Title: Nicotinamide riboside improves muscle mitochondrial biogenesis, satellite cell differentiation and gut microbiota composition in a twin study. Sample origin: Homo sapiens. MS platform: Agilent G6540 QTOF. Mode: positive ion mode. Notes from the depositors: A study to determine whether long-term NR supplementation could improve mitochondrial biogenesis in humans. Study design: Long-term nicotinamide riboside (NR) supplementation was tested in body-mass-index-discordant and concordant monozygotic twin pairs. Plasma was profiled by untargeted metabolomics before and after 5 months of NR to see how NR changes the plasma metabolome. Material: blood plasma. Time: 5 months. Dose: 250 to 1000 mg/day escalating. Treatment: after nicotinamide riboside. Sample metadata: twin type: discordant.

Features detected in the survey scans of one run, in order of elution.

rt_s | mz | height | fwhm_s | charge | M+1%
672 | 632.421 | 4.3e2 | 5 | - | -
672 | 368.425 | 4.2e2 | 10 | - | -
672 | 378.322 | 1.0e3 | 16 | - | -
672 | 300.202 | 9.9e2 | 18 | - | -
672 | 381.340 | 8.1e2 | 44 | - | -
672 | 372.274 | 5.8e2 | 18 | - | -
672 | 149.023 | 5.5e2 | 11 | - | -
672 | 659.507 | 4.9e2 | 6 | - | -
672 | 542.431 | 4.0e2 | 7 | - | -
673 | 227.175 | 1.5e3 | 12 | - | -
673 | 164.143 | 5.1e2 | 12 | - | -
673 | 608.387 | 4.4e2 | 9 | - | -
673 | 366.320 | 3.9e2 | 9 | - | -
673 | 256.263 | 1.1e3 | 18 | - | -
673 | 388.251 | 7.3e2 | 6 | - | -
674 | 309.297 | 7.1e2 | 15 | - | -
674 | 193.142 | 6.8e2 | 18 | - | -
674 | 283.282 | 4.5e2 | 21 | - | -
675 | 365.344 | 7.4e2 | 37 | - | -
675 | 484.406 | 4.9e2 | 5 | - | -
675 | 178.122 | 4.6e2 | 20 | - | -
675 | 392.284 | 4.0e2 | 4 | - | -
675 | 168.123 | 1.3e3 | 15 | - | -
675 | 372.345 | 7.2e2 | 19 | - | -
675 | 354.336 | 6.9e2 | 28 | - | -
675 | 213.196 | 5.5e2 | 11 | - | -
675 | 508.544 | 4.4e2 | 13 | - | -
676 | 112.039 | 6.4e2 | 10 | - | -
676 | 520.332 | 6.3e2 | 10 | - | -
676 | 462.320 | 5.1e2 | 28 | - | -
676 | 392.344 | 4.3e2 | 13 | - | -
676 | 199.182 | 4.0e2 | 4 | - | -
677 | 213.145 | 8.7e2 | 5 | - | -
677 | 440.385 | 7.7e2 | 5 | - | -
677 | 206.139 | 6.8e2 | 13 | - | -
677 | 676.678 | 5.1e2 | 64 | - | -
677 | 454.374 | 5.1e2 | 26 | - | -
677 | 498.408 | 4.7e2 | 9 | - | -
677 | 214.250 | 4.1e2 | 4 | - | -
678 | 337.328 | 9.7e2 | 6 | - | -
678 | 243.136 | 7.1e2 | 7 | - | -
678 | 402.357 | 6.3e2 | 18 | - | -
678 | 172.956 | 5.3e2 | 12 | - | -
678 | 382.244 | 5.0e2 | 6 | - | -
678 | 356.314 | 4.7e2 | 18 | - | -
678 | 255.207 | 4.6e2 | 8 | - | -
678 | 703.538 | 4.6e2 | 16 | - | -
678 | 279.156 | 4.2e2 | 7 | - | -
678 | 229.119 | 4.0e2 | 11 | - | -
678 | 409.371 | 1.0e3 | 41 | - | -
678 | 325.202 | 7.3e2 | 17 | - | -
678 | 208.169 | 6.0e2 | 3 | - | -
678 | 149.070 | 5.2e2 | 5 | - | -
678 | 406.204 | 3.9e2 | 12 | - | -
679 | 388.255 | 8.8e2 | 15 | - | -
679 | 470.386 | 4.8e2 | 7 | - | -
679 | 652.410 | 3.8e2 | 11 | - | -
680 | 364.309 | 7.2e2 | 16 | - | -
680 | 223.988 | 6.2e2 | 13 | - | -
680 | 242.213 | 4.9e2 | 11 | - | -
680 | 186.148 | 4.8e2 | 4 | - | -
680 | 297.245 | 4.5e2 | 9 | - | -
680 | 466.373 | 4.5e2 | 7 | - | -
680 | 440.356 | 4.3e2 | 6 | - | -
680 | 149.023 | 4.0e2 | 20 | - | -
680 | 344.228 | 9.3e2 | 25 | - | -
680 | 316.321 | 8.8e2 | 26 | - | -
680 | 284.329 | 8.4e2 | 21 | - | -
680 | 228.230 | 7.3e2 | 13 | - | -
680 | 224.130 | 5.4e2 | 5 | - | -
680 | 199.180 | 4.9e2 | 3 | - | -
680 | 197.082 | 4.6e2 | 7 | - | -
680 | 131.081 | 4.2e2 | 19 | - | -
680 | 110.060 | 4.0e2 | 11 | - | -
680 | 437.373 | 3.9e2 | 11 | - | -
681 | 476.307 | 6.5e2 | 20 | - | -
681 | 498.401 | 6.3e2 | 10 | - | -
681 | 209.163 | 5.5e2 | 6 | - | -
681 | 277.200 | 6.9e2 | 20 | - | -
681 | 234.098 | 6.3e2 | 13 | - | -
681 | 352.316 | 5.1e2 | 15 | - | -
681 | 379.320 | 4.3e2 | 7 | - | -
682 | 137.071 | 7.1e2 | 5 | - | -
682 | 134.096 | 7.1e2 | 11 | - | -
682 | 251.183 | 5.7e2 | 4 | - | -
682 | 347.316 | 5.7e2 | 13 | - | -
682 | 133.085 | 4.1e2 | 4 | - | -
682 | 407.333 | 3.9e2 | 4 | - | -
683 | 256.177 | 7.6e2 | 5 | - | -
683 | 408.330 | 5.8e2 | 12 | - | -
683 | 547.398 | 5.0e2 | 15 | - | -
683 | 369.347 | 4.8e2 | 21 | - | -
684 | 199.130 | 1.1e3 | 15 | - | -
684 | 209.160 | 5.6e2 | 6 | - | -
684 | 394.318 | 4.5e2 | 2 | - | -
684 | 397.341 | 4.3e2 | 6 | - | -
684 | 319.285 | 6.3e2 | 12 | - | -
684 | 256.172 | 6.2e2 | 7 | - | -
684 | 211.170 | 5.1e2 | 5 | - | -
684 | 124.039 | 4.6e2 | 18 | - | -
684 | 533.337 | 4.1e2 | 7 | - | -
684 | 429.400 | 4.1e2 | 6 | - | -
685 | 206.138 | 7.0e2 | 9 | - | -
685 | 62.929 | 6.1e2 | 24 | - | -
685 | 230.174 | 4.3e2 | 9 | - | -
686 | 139.050 | 1.6e3 | 34 | - | -
686 | 272.258 | 8.9e2 | 24 | - | -
686 | 171.149 | 7.2e2 | 11 | - | -
686 | 300.288 | 6.1e2 | 11 | - | -
686 | 280.240 | 5.2e2 | 10 | - | -
686 | 508.543 | 4.0e2 | 23 | - | -
686 | 629.500 | 3.8e2 | 11 | - | -
686 | 363.309 | 1.1e3 | 37 | - | -
686 | 224.128 | 6.3e2 | 7 | - | -
686 | 138.102 | 5.5e2 | 24 | - | -
686 | 394.162 | 5.5e2 | 8 | - | -
686 | 256.225 | 5.0e2 | 6 | - | -
686 | 121.089 | 4.7e2 | 11 | - | -
687 | 136.051 | 8.0e2 | 34 | - | -
687 | 371.326 | 7.4e2 | 9 | - | -
687 | 213.198 | 7.2e2 | 6 | - | -
687 | 208.133 | 6.2e2 | 2 | - | -
687 | 209.164 | 5.3e2 | 6 | - | -
687 | 542.428 | 4.9e2 | 7 | - | -
687 | 514.389 | 4.2e2 | 5 | - | -
688 | 230.177 | 8.4e2 | 2 | - | -
688 | 237.232 | 8.3e2 | 15 | - | -
688 | 213.141 | 6.6e2 | 9 | - | -
688 | 226.123 | 6.4e2 | 3 | - | -
688 | 242.218 | 5.0e2 | 9 | - | -
688 | 466.371 | 4.1e2 | 12 | - | -
689 | 223.990 | 5.1e2 | 7 | - | -
689 | 131.081 | 4.7e2 | 6 | - | -
689 | 172.133 | 4.4e2 | 5 | - | -
689 | 392.288 | 5.3e2 | 14 | - | -
689 | 156.138 | 4.7e2 | 12 | - | -
689 | 169.086 | 4.6e2 | 9 | - | -
689 | 452.358 | 3.9e2 | 3 | - | -
690 | 585.477 | 6.4e2 | 39 | - | -
690 | 243.134 | 6.0e2 | 19 | - | -
690 | 193.158 | 4.2e2 | 7 | - | -
690 | 732.548 | 4.0e2 | 14 | - | -
691 | 343.296 | 9.4e2 | 25 | - | -
691 | 262.254 | 9.0e2 | 8 | - | -
691 | 372.350 | 6.2e2 | 9 | - | -
691 | 297.245 | 6.1e2 | 5 | - | -
691 | 283.175 | 5.6e2 | 16 | - | -
691 | 111.055 | 5.3e2 | 10 | - | -
691 | 171.105 | 5.0e2 | 4 | - | -
691 | 340.283 | 4.8e2 | 6 | - | -
691 | 437.376 | 4.3e2 | 6 | - | -
691 | 422.348 | 6.3e2 | 26 | - | -
691 | 306.278 | 5.9e2 | 25 | - | -
691 | 410.348 | 5.6e2 | 19 | - | -
691 | 216.159 | 4.9e2 | 5 | - | -
691 | 256.175 | 4.6e2 | 15 | - | -
691 | 225.196 | 4.4e2 | 5 | - | -
691 | 288.252 | 4.3e2 | 14 | - | -
692 | 322.283 | 9.2e2 | 18 | - | -
692 | 337.329 | 7.4e2 | 6 | - | -
692 | 172.958 | 5.6e2 | 12 | - | -
692 | 283.281 | 4.2e2 | 14 | - | -
692 | 164.143 | 5.5e2 | 15 | - | -
692 | 199.183 | 5.3e2 | 5 | - | -
692 | 112.040 | 5.1e2 | 13 | - | -
692 | 396.330 | 5.0e2 | 5 | - | -
692 | 240.197 | 4.6e2 | 6 | - | -
692 | 279.157 | 4.4e2 | 4 | - | -
692 | 392.293 | 4.3e2 | 7 | - | -
692 | 208.169 | 4.3e2 | 13 | - | -
692 | 170.119 | 3.9e2 | 4 | - | -
693 | 193.143 | 7.8e2 | 15 | - | -
693 | 369.346 | 5.6e2 | 6 | - | -
693 | 344.227 | 5.4e2 | 11 | - | -
693 | 196.126 | 5.1e2 | 10 | - | -
693 | 372.344 | 4.9e2 | 15 | - | -
693 | 440.374 | 4.6e2 | 6 | - | -
693 | 211.109 | 4.4e2 | 4 | - | -
694 | 352.322 | 6.1e2 | 4 | - | -
694 | 426.371 | 3.9e2 | 7 | - | -
694 | 528.436 | 5.0e2 | 5 | - | -
694 | 153.101 | 4.8e2 | 15 | - | -
694 | 746.562 | 3.9e2 | 24 | - | -
695 | 394.166 | 8.6e2 | 30 | - | -
695 | 277.199 | 8.2e2 | 18 | - | -
695 | 290.286 | 6.6e2 | 5 | - | -
695 | 354.336 | 6.2e2 | 36 | - | -
695 | 429.341 | 5.9e2 | 26 | - | -
695 | 92.933 | 5.3e2 | 39 | - | -
695 | 226.122 | 5.2e2 | 7 | - | -
695 | 199.178 | 3.9e2 | 5 | - | -
695 | 157.170 | 9.1e2 | 2 | - | -
695 | 255.209 | 6.4e2 | 5 | - | -
695 | 279.161 | 5.6e2 | 21 | - | -
695 | 297.243 | 4.5e2 | 8 | - | -
696 | 498.401 | 6.3e2 | 11 | - | -
696 | 172.133 | 4.4e2 | 6 | - | -
696 | 716.552 | 4.3e2 | 6 | - | -
697 | 382.333 | 4.4e2 | 7 | - | -
697 | 396.352 | 4.4e2 | 6 | - | -
